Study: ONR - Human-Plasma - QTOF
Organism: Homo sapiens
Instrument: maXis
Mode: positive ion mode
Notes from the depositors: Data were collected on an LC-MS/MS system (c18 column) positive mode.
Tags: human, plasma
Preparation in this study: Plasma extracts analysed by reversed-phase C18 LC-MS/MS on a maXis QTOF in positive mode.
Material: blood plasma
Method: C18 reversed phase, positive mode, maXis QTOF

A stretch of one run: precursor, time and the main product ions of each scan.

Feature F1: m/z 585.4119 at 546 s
Intermediate [5 to 25%]: 123.079 / 558.013 / 585.407. Dominant [over 25%]: 361.230 / 362.234.

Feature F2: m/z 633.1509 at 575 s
Minor [up to 5%]: 138.907 / 223.063 / 224.065 / 225.061 / 226.042 / 227.039 / 242.848 / 267.002 / 269.000 / 281.049 / 282.051 / 283.047 / 283.261 / 285.008 / 286.008 / 287.009 / 297.089 / 299.064 / 300.057 / 301.062 / 302.060 / 311.295 / 342.019 / 343.014 / 344.017 / 355.074 / 356.070 / 358.068 / 359.026 / 359.068 / 360.031 / 361.025 / 371.101 / 374.099. Intermediate [5 to 25%]: 357.066. Dominant [over 25%]: 633.150.

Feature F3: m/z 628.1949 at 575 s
Minor [up to 5%]: 73.046 / 147.065 / 226.042 / 227.041 / 268.994 / 283.046 / 298.083 / 358.063 / 445.121 / 625.036. Intermediate [5 to 25%]: 149.044 / 207.031 / 224.065 / 225.044 / 266.999 / 268.000 / 282.052 / 286.010 / 287.004 / 297.081 / 300.060 / 301.057 / 341.016 / 357.069 / 359.029 / 360.029 / 371.100 / 372.102 / 373.087 / 429.094. Dominant [over 25%]: 223.063 / 281.052 / 285.008 / 299.060 / 355.069 / 356.070.

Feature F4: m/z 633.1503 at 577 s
Minor [up to 5%]: 73.047 / 80.946 / 184.888 / 207.031 / 225.056 / 227.045 / 242.850 / 267.998 / 268.996 / 281.042 / 283.046 / 284.814 / 285.008 / 287.012 / 299.059 / 355.076 / 358.068 / 361.026 / 373.098 / 631.445. Intermediate [5 to 25%]: 223.061 / 283.263 / 311.294 / 356.070 / 357.064. Dominant [over 25%]: 633.150.

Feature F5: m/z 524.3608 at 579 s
Minor [up to 5%]: 184.891. Intermediate [5 to 25%]: 123.042. Dominant [over 25%]: 522.599 / 524.356.

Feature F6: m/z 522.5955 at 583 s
Intermediate [5 to 25%]: 242.852. Dominant [over 25%]: 522.597.

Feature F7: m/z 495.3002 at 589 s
Minor [up to 5%]: 184.888. Dominant [over 25%]: 495.297.

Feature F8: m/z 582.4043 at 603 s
Minor [up to 5%]: 82.945 / 184.888 / 242.846 / 329.174. Intermediate [5 to 25%]: 80.947 / 443.319 / 579.662. Dominant [over 25%]: 582.399.

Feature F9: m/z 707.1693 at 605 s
Minor [up to 5%]: 73.047 / 223.061 / 224.066 / 225.039 / 225.062 / 254.821 / 266.996 / 267.995 / 268.999 / 281.051 / 282.054 / 283.050 / 285.010 / 286.011 / 287.004 / 287.999 / 299.066 / 300.059 / 301.062 / 341.018 / 342.017 / 343.017 / 355.070 / 356.068 / 358.074 / 359.028 / 361.024 / 371.101 / 372.106 / 373.097 / 430.085 / 431.093 / 433.082 / 447.116. Intermediate [5 to 25%]: 357.067. Dominant [over 25%]: 707.168.

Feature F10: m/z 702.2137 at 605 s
Minor [up to 5%]: 73.047 / 184.886 / 267.999 / 282.052 / 298.076 / 343.021 / 373.099. Intermediate [5 to 25%]: 149.043 / 167.054 / 207.032 / 224.064 / 225.043 / 266.999 / 281.051 / 283.050 / 297.080 / 300.064 / 341.019 / 342.017 / 357.069 / 358.070 / 360.026 / 361.022 / 372.102 / 429.090 / 430.092 / 431.083 / 445.118 / 446.119. Dominant [over 25%]: 223.063 / 285.010 / 299.061 / 355.069 / 356.070 / 359.027 / 371.101.

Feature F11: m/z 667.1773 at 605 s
Minor [up to 5%]: 223.061 / 344.009. Intermediate [5 to 25%]: 73.047 / 80.947 / 149.045 / 167.053 / 207.032 / 221.084 / 226.038 / 239.094 / 240.103 / 266.998 / 281.050 / 283.263 / 284.817 / 285.009 / 299.061 / 310.276 / 312.298 / 342.020 / 343.017 / 356.068 / 357.070 / 361.025 / 400.985 / 419.990 / 430.089 / 431.084. Dominant [over 25%]: 147.065 / 225.042 / 311.297 / 341.018 / 355.070 / 359.028 / 360.030 / 429.086.

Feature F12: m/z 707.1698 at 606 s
Minor [up to 5%]: 73.047 / 223.063 / 224.064 / 225.041 / 242.845 / 256.822 / 267.003 / 269.001 / 281.052 / 282.045 / 283.055 / 285.012 / 287.001 / 288.005 / 299.063 / 300.063 / 301.064 / 342.769 / 343.018 / 355.071 / 356.073 / 358.065 / 359.026 / 360.023 / 361.021 / 362.029 / 373.097 / 417.039 / 430.090 / 431.089 / 447.119. Intermediate [5 to 25%]: 357.069. Dominant [over 25%]: 707.169.
